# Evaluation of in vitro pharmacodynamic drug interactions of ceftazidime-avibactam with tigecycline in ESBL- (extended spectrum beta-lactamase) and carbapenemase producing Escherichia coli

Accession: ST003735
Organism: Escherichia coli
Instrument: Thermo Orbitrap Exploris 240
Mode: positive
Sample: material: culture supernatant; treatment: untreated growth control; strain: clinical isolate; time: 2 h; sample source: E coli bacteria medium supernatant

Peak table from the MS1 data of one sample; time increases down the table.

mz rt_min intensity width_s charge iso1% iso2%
623.4199 2.12 6.1e5 6 - - -
342.2184 2.12 5.2e5 11 - - -
170.0810 2.14 1.8e6 9 - - -
707.4665 2.14 1.6e6 9 1 40 -
102.0548 2.14 9.2e5 69 - - -
269.1857 2.14 8.4e5 6 - - -
203.1388 2.14 5.6e5 31 - - -
365.2065 2.14 5.5e5 20 - - -
371.1595 2.14 5.0e5 6 - - -
344.2432 2.15 3.6e6 6 - - -
342.2275 2.15 1.8e6 12 - - -
337.1948 2.15 7.8e5 23 - - -
189.1232 2.15 7.3e5 7 - - -
352.1323 2.15 6.7e5 8 - - -
342.2246 2.18 2.1e6 11 - - -
277.1216 2.18 1.5e6 7 - - -
215.1024 2.18 9.2e5 16 - - -
123.0915 2.18 8.9e5 9 - - -
211.1439 2.20 3.0e6 24 - - -
251.1429 2.20 1.1e6 9 - - -
705.4510 2.20 9.6e5 8 1 49 -
233.1741 2.20 7.3e5 21 - - -
677.4219 2.20 5.4e5 7 - - -
392.1812 2.22 3.3e6 12 1 20 -
70.0639 2.22 2.8e6 12 1 11 -
343.2356 2.22 2.6e6 10 - - -
102.1024 2.22 1.2e6 7 - - -
380.1944 2.22 1.1e6 14 - - -
279.1336 2.22 1.1e6 17 - - -
231.1774 2.22 1.0e6 13 - - -
251.1584 2.22 1.0e6 21 - - -
247.1439 2.22 6.4e5 16 - - -
85.5602 2.22 6.1e5 11 - - -
76.0391 2.22 5.8e5 16 - - -
347.1597 2.22 5.7e5 11 - - -
229.1614 2.22 5.7e5 17 - - -
120.0806 2.23 3.9e6 16 - - -
657.4535 2.23 2.9e6 13 1 51 -
408.2490 2.23 2.8e6 9 1 29 -
360.2125 2.23 1.6e6 105 - - -
364.2202 2.23 1.5e6 11 1 25 -
253.1568 2.23 1.1e6 12 - - -
570.3853 2.23 1.1e6 7 - - -
369.2130 2.23 9.9e5 16 - - -
307.1107 2.23 5.1e5 8 - - -
289.1543 2.25 4.7e6 8 1 22 -
669.4533 2.25 3.6e6 11 1 38 -
183.1490 2.25 1.5e6 14 - - -
592.3811 2.25 1.3e6 9 1 40 36
323.1386 2.25 1.1e6 6 - - -
130.0497 2.26 1.9e6 84 - - -
306.1444 2.26 1.4e6 10 1 17 -
277.1217 2.26 1.3e6 5 - - -
374.2282 2.26 1.1e6 28 - - -
219.0796 2.26 7.8e5 11 - - -
280.1673 2.26 7.5e5 6 - - -
219.1338 2.26 6.3e5 25 - - -
647.3754 2.26 5.4e5 6 - - -
482.2966 2.28 1.4e6 10 1 35 -
135.0915 2.28 1.0e6 7 - - -
303.1700 2.28 7.5e5 6 - - -
780.5214 2.28 6.0e5 10 1 50 -
132.1017 2.29 5.6e6 10 - - -
271.1649 2.29 1.5e6 8 - - -
768.5212 2.29 9.8e5 9 1 49 -
410.1704 2.29 9.5e5 10 - - -
251.1571 2.29 9.2e5 20 - - -
289.1391 2.29 7.9e5 15 - - -
539.2856 2.29 6.7e5 12 - - -
144.0653 2.29 5.5e5 44 - - -
136.0616 2.29 5.3e5 6 - - -
229.1466 2.31 6.3e5 9 - - -
259.1285 2.31 5.8e5 9 - - -
362.2103 2.31 4.8e5 11 - - -
377.1451 2.32 1.1e6 7 1 22 -
514.3228 2.34 2.2e6 48 1 26 -
300.1550 2.34 2.0e6 13 1 16 -
231.1621 2.34 1.0e6 4 - - -
229.1470 2.34 6.6e5 19 - - -
132.1017 2.37 5.2e6 7 - - -
303.1911 2.37 1.0e6 10 - - -
356.2652 2.37 6.1e5 14 - - -
465.2468 2.37 5.7e5 11 - - -
277.1178 2.39 3.2e6 10 1 16 -
99.0915 2.39 3.1e6 5 - - -
139.0500 2.39 3.0e6 7 1 7 -
449.2728 2.39 1.2e6 11 1 24 -
378.2383 2.39 1.0e6 11 - - -
544.3334 2.39 9.8e5 24 - - -
337.2230 2.39 9.1e5 20 - - -
677.4341 2.39 8.2e5 12 1 40 -
505.3014 2.40 6.0e6 13 1 28 5
754.5058 2.40 1.8e6 10 1 40 -
87.0996 2.40 8.9e5 25 - - -
231.1623 2.40 8.7e5 17 - - -
553.2284 2.40 7.7e5 6 1 41 -
374.1706 2.40 5.5e5 17 - - -
233.1282 2.40 5.1e5 10 - - -
74.0963 2.42 1.0e6 7 - - -
659.4326 2.42 6.5e5 33 - - -
187.1439 2.42 6.2e5 27 - - -
604.3329 2.42 5.5e5 10 1 49 -
355.1760 2.42 4.8e5 11 - - -
306.1081 2.43 1.8e6 6 - - -
288.0975 2.43 1.5e6 6 - - -
247.1896 2.43 1.4e6 20 - - -
245.1746 2.43 1.3e6 13 - - -
251.1428 2.43 9.9e5 5 - - -
245.2392 2.43 8.7e5 11 - - -
505.2287 2.43 6.8e5 18 - - -
245.2011 2.43 5.3e5 7 - - -
550.2864 2.45 1.7e6 6 1 28 -
644.4412 2.45 1.1e6 35 - - -
209.1283 2.45 1.0e6 14 - - -
576.3959 2.45 9.6e5 11 1 21 -
525.3753 2.45 6.9e5 9 - - -
245.2366 2.45 6.6e5 13 - - -
214.0860 2.45 6.5e5 6 - - -
521.2964 2.45 6.1e5 9 - - -
618.3488 2.45 5.6e5 10 - - -
572.4010 2.46 2.9e6 9 1 29 -
560.4010 2.46 1.7e6 23 1 29 -
360.1935 2.46 1.6e6 15 - - -
228.4183 2.46 7.6e5 9 - - -
426.3072 2.46 6.0e5 6 - - -
457.2761 2.46 5.7e5 11 - - -
246.1830 2.48 3.9e6 11 - - -
376.2228 2.48 3.2e6 11 1 23 -
358.2083 2.48 1.8e6 7 - - -
305.1493 2.48 1.2e6 8 - - -
489.3643 2.48 1.1e6 8 1 23 -
537.3752 2.48 1.0e6 6 1 49 -
61.2969 2.48 1.0e6 20 - - -
323.1387 2.48 8.6e5 8 - - -
511.3595 2.48 6.2e5 5 - - -
333.2211 2.49 9.7e5 34 - - -
562.3805 2.49 7.8e5 7 - - -
397.2442 2.49 5.9e5 13 - - -
153.1021 2.49 5.5e5 19 - - -
657.3958 2.51 1.8e6 18 1 47 -
118.1225 2.51 1.6e6 8 - - -
120.0806 2.51 1.4e6 8 - - -
245.1964 2.51 1.4e6 7 - - -
574.4169 2.51 1.3e6 10 - - -
245.1702 2.51 5.5e5 17 - - -
253.1569 2.52 1.2e6 17 - - -
590.3540 2.52 7.0e5 18 - - -
89.0418 2.52 6.9e5 7 - - -
558.3856 2.54 1.5e6 18 1 25 -
392.1927 2.54 1.5e6 8 - - -
477.2467 2.54 1.0e6 13 - - -
566.3651 2.54 9.1e5 28 - - -
445.3017 2.54 8.8e5 9 - - -
435.2573 2.54 7.5e5 9 - - -
851.5590 2.56 5.5e5 9 1 56 -
418.1969 2.56 5.1e5 8 - - -
268.1289 2.57 2.9e6 10 1 15 -
251.1404 2.57 1.3e6 12 - - -
251.1381 2.57 8.7e5 7 - - -
451.2314 2.57 5.6e5 8 - - -
227.1388 2.59 3.0e6 18 1 17 -
461.2729 2.59 2.1e6 12 - - -
580.3813 2.59 7.7e5 8 - - -
106.0497 2.59 6.1e5 43 - - -
740.4903 2.60 1.9e6 12 1 49 -
94.0650 2.60 8.1e5 8 - - -
288.0975 2.60 6.9e5 6 - - -
273.1319 2.60 6.9e5 14 - - -
498.3279 2.60 6.6e5 13 - - -
112.0868 2.60 5.7e5 5 - - -
120.0653 2.62 2.2e6 150 - - -
228.1706 2.62 1.2e6 15 - - -
306.1081 2.62 1.0e6 6 - - -
258.1444 2.62 7.4e5 18 - - -
245.1790 2.63 2.5e6 6 - - -
120.0805 2.63 1.5e6 5 - - -
641.4221 2.63 6.9e5 21 - - -
186.1023 2.63 4.8e5 9 - - -
766.5057 2.65 2.9e6 17 1 45 -
287.1598 2.65 2.0e6 28 1 22 -
251.1414 2.65 1.5e6 20 - - -
366.1785 2.65 1.1e6 15 - - -
468.2446 2.65 9.3e5 16 - - -
87.0996 2.65 7.2e5 9 - - -
231.1583 2.65 6.3e5 9 - - -
115.0864 2.65 5.2e5 18 - - -
252.1473 2.66 2.8e6 34 - - -
328.2086 2.66 1.3e6 5 - - -
715.4222 2.66 1.1e6 17 1 35 -
259.1108 2.66 6.5e5 11 - - -
677.4198 2.66 6.4e5 10 - - -
293.1128 2.68 3.0e6 11 1 17 -
578.3652 2.68 2.5e6 20 1 33 -
385.2805 2.68 1.1e6 11 - - -
570.3488 2.68 6.8e5 20 - - -
109.0758 2.68 5.0e5 7 - - -
330.2290 2.70 3.0e6 16 1 9 -
457.2287 2.70 2.6e6 11 1 24 -
657.4430 2.70 1.1e6 11 - - -
169.1334 2.70 9.2e5 15 - - -
329.2199 2.71 1.9e6 15 - - -
183.1126 2.71 1.7e6 15 - - -
121.0758 2.71 5.5e5 6 - - -
627.3699 2.71 5.4e5 11 - - -
229.1181 2.73 5.4e6 11 1 12 -
556.3696 2.73 1.8e6 40 1 31 -
300.1550 2.73 1.5e6 18 1 17 -
328.2402 2.73 6.0e5 13 - - -
231.1772 2.74 7.2e5 16 - - -
656.4412 2.76 6.1e6 16 - - -
643.4378 2.76 2.7e6 35 - - -
328.2329 2.76 1.6e6 17 - - -
328.2355 2.76 1.3e6 16 - - -
254.1171 2.76 1.1e6 31 1 21 -
229.1470 2.76 1.0e6 25 - - -
521.2235 2.76 8.5e5 9 1 26 -
798.4590 2.76 5.4e5 24 - - -
530.3176 2.76 5.0e5 13 - - -
279.1584 2.76 4.8e5 6 - - -
82.0562 2.76 4.8e5 18 - - -
245.1493 2.77 1.3e6 22 1 21 -
166.0721 2.77 9.6e5 7 - - -
210.1123 2.77 5.1e5 11 - - -
275.1023 2.77 5.0e5 7 - - -
279.1621 2.79 7.9e5 6 - - -
180.1493 2.79 5.9e5 8 - - -
120.0806 2.80 1.9e6 9 - - -
539.3180 2.80 1.2e6 12 - - -
326.1706 2.80 1.1e6 21 - - -
653.3856 2.80 6.5e5 18 - - -
253.1538 2.80 6.0e5 11 - - -
163.1228 2.80 5.3e5 8 - - -
360.1952 2.82 5.9e6 11 1 20 5
594.3850 2.82 7.8e5 6 1 24 -
228.4183 2.82 6.9e5 6 - - -
687.4092 2.82 6.0e5 13 1 35 -
576.3132 2.82 5.2e5 11 - - -
554.3175 2.82 5.2e5 19 1 37 -
749.4065 2.83 9.0e5 10 1 54 -
61.0395 2.83 8.3e5 8 - - -
578.3179 2.83 6.8e5 10 1 28 -
280.1674 2.83 6.1e5 7 - - -
279.1599 2.85 8.9e5 9 - - -
307.1110 2.85 5.7e5 7 - - -
251.1567 2.86 2.0e6 31 - - -
231.1622 2.86 1.4e6 42 - - -
124.0391 2.86 1.2e6 17 - - -
288.0976 2.86 1.0e6 6 - - -
183.1490 2.86 8.0e5 19 - - -
251.1613 2.86 6.9e5 15 - - -
306.1081 2.88 1.6e6 6 - - -
251.1419 2.88 1.3e6 21 - - -
156.1129 2.88 9.4e5 7 - - -
394.1792 2.88 5.4e5 18 1 28 -
251.1432 2.90 1.3e6 3 - - -
272.1390 2.90 5.8e5 15 - - -
554.2810 2.90 5.8e5 18 - - -
558.3275 2.91 1.8e6 20 1 32 -
247.1187 2.91 1.6e6 16 - - -
721.3865 2.91 1.2e6 18 1 46 -
741.4279 2.94 7.0e5 11 1 54 39
164.0704 2.94 5.6e5 12 - - -
265.1444 2.94 5.0e5 5 - - -
472.2480 2.96 2.2e6 21 - - -
721.4480 2.96 8.5e5 9 1 50 -
128.0704 2.96 8.1e5 28 - - -
408.2489 2.97 6.5e6 11 1 22 4
240.1016 2.97 6.4e6 11 1 15 -
132.1017 2.97 4.8e6 9 - - -
701.4069 2.97 1.2e6 23 - - -
378.2132 2.97 1.1e6 21 - - -
699.3905 2.97 9.9e5 21 1 46 -
267.1609 2.97 8.0e5 6 - - -
580.3697 2.97 7.0e5 14 - - -
719.4324 2.97 5.9e5 12 - - -
644.3754 2.99 1.4e6 9 1 39 -
735.3909 2.99 8.0e5 11 1 43 -
206.1173 2.99 6.2e5 12 - - -
219.1125 2.99 5.4e5 15 - - -
493.2264 2.99 5.4e5 23 - - -
350.2070 3.00 4.5e6 12 1 24 -
245.1282 3.00 9.1e5 10 - - -
513.2675 3.00 8.3e5 12 - - -
362.2107 3.00 7.3e5 13 - - -
231.1584 3.00 6.2e5 23 - - -
529.2414 3.00 4.8e5 12 - - -
285.1342 3.02 3.5e6 19 1 16 -
261.0901 3.02 3.5e6 17 1 12 6
120.0806 3.02 3.2e6 20 1 10 -
85.0758 3.02 1.2e6 8 - - -
229.1471 3.02 1.2e6 19 - - -
416.2152 3.02 9.0e5 9 - - -
526.2735 3.02 8.3e5 14 - - -
229.1639 3.02 7.6e5 37 - - -
658.3785 3.02 6.1e5 6 1 39 -
787.4584 3.02 5.8e5 7 1 38 -
358.1427 3.02 5.4e5 20 - - -
656.3649 3.02 4.9e5 11 - - -
635.4115 3.02 4.8e5 11 1 35 -
235.1438 3.03 8.4e5 12 - - -
521.1724 3.03 8.2e5 10 - - -
219.1490 3.03 7.0e5 13 - - -
445.3016 3.05 2.6e6 11 1 20 -
265.1638 3.05 6.7e5 9 - - -
266.1509 3.05 5.1e5 14 - - -
622.3799 3.07 1.8e6 11 1 38 -
556.3332 3.07 1.1e6 17 1 29 -
265.1467 3.07 1.0e6 9 - - -
607.3803 3.07 1.0e6 20 1 42 -
74.0599 3.07 8.3e5 233 - - -
624.3960 3.07 5.4e5 14 - - -
525.2700 3.08 2.4e6 16 - - -
229.1486 3.08 1.6e6 5 - - -
209.1283 3.08 7.3e5 20 - - -
132.1017 3.11 5.1e6 6 - - -
189.1020 3.11 5.2e5 11 - - -
287.1710 3.13 3.5e6 10 1 14 -
429.2815 3.13 9.0e5 14 - - -
342.2132 3.13 8.5e5 15 1 18 -
396.1948 3.14 1.6e6 10 - - -
453.2162 3.14 5.6e5 9 - - -
159.1126 3.14 5.3e5 44 - - -
227.1251 3.14 4.9e5 8 - - -
229.1470 3.16 1.2e6 18 - - -
415.2547 3.17 1.7e6 82 - - -
229.1603 3.17 1.3e6 25 - - -
273.1441 3.17 5.0e5 26 - - -
319.2053 3.19 5.0e5 49 - - -
654.3481 3.21 5.3e5 19 - - -
120.0806 3.22 1.7e6 6 - - -
70.0650 3.24 4.0e6 158 - - -
560.3644 3.24 5.2e5 30 1 38 -
487.3121 3.25 1.2e6 18 1 23 -
619.3439 3.28 1.0e6 16 1 35 -
641.4220 3.28 7.6e5 20 1 42 -
185.1283 3.30 1.1e6 18 - - -
313.1543 3.30 8.6e5 11 1 26 -
249.0902 3.30 8.5e5 20 - - -
84.0806 3.30 5.1e5 31 - - -
366.1785 3.31 7.1e5 12 1 28 -
199.1803 3.31 4.9e5 16 - - -
556.3695 3.33 2.3e6 18 1 32 -
120.0806 3.33 1.6e6 4 - - -
305.1491 3.33 1.5e6 16 1 18 -
417.2162 3.34 9.9e5 21 - - -
131.1177 3.34 7.7e5 32 - - -
590.3542 3.34 6.4e5 11 - - -
227.1752 3.36 9.7e5 15 - - -
655.4377 3.36 5.4e5 12 1 40 -
330.2019 3.36 4.8e5 14 - - -
187.1439 3.38 4.9e5 19 - - -
346.2333 3.39 1.7e6 21 - - -
120.0806 3.39 1.3e6 11 - - -
584.3214 3.39 6.8e5 15 1 37 -
414.2790 3.39 6.6e5 25 - - -
653.4199 3.41 9.9e5 21 - - -
643.4380 3.42 2.1e6 22 1 36 -
545.3734 3.42 2.1e6 32 - - -
132.1017 3.44 5.8e6 13 - - -
413.2754 3.44 2.9e6 24 - - -
213.1596 3.44 2.8e6 37 1 19 -
297.1264 3.45 5.9e6 16 1 18 -
445.3016 3.45 1.2e6 15 - - -
619.4741 3.47 8.8e5 11 1 31 -
579.3576 3.47 4.9e5 31 - - -
132.1017 3.48 6.0e6 6 - - -
437.3693 3.48 2.5e6 10 - - -
534.4217 3.48 1.3e6 8 1 41 -
207.2065 3.48 9.1e5 9 - - -
231.1759 3.50 3.2e6 13 - - -
231.1621 3.50 3.1e6 8 - - -
87.0996 3.50 7.1e5 13 - - -
438.3729 3.53 6.6e5 11 - - -
435.3537 3.53 5.4e5 11 - - -
317.2198 3.55 8.2e5 18 - - -
364.1862 3.55 7.8e5 11 - - -
631.4378 3.56 6.1e6 16 1 32 8
550.3339 3.56 2.5e6 20 1 35 -
259.1651 3.56 9.3e5 20 - - -
245.1282 3.56 9.2e5 8 - - -
228.4188 3.56 6.3e5 12 - - -
298.2121 3.56 5.4e5 19 - - -
130.0497 3.58 1.6e6 55 - - -
229.0972 3.58 8.1e5 12 1 21 -
105.1039 3.58 6.1e5 18 - - -
171.1490 3.59 4.8e6 18 - - -
542.3907 3.59 7.9e5 11 - - -
651.4065 3.61 2.2e6 13 1 42 -
302.2071 3.61 1.9e6 19 - - -
578.3543 3.61 1.6e6 32 - - -
121.0646 3.61 1.6e6 9 - - -
557.4012 3.61 1.2e6 25 - - -
281.0984 3.61 9.5e5 10 - - -
138.0911 3.61 5.6e5 12 - - -
399.2598 3.62 4.3e6 21 1 23 -
247.1437 3.62 2.6e6 14 - - -
270.1820 3.62 1.6e6 8 - - -
497.2422 3.62 1.3e6 11 - - -
532.3697 3.62 1.2e6 14 - - -
530.3539 3.62 5.7e5 17 - - -
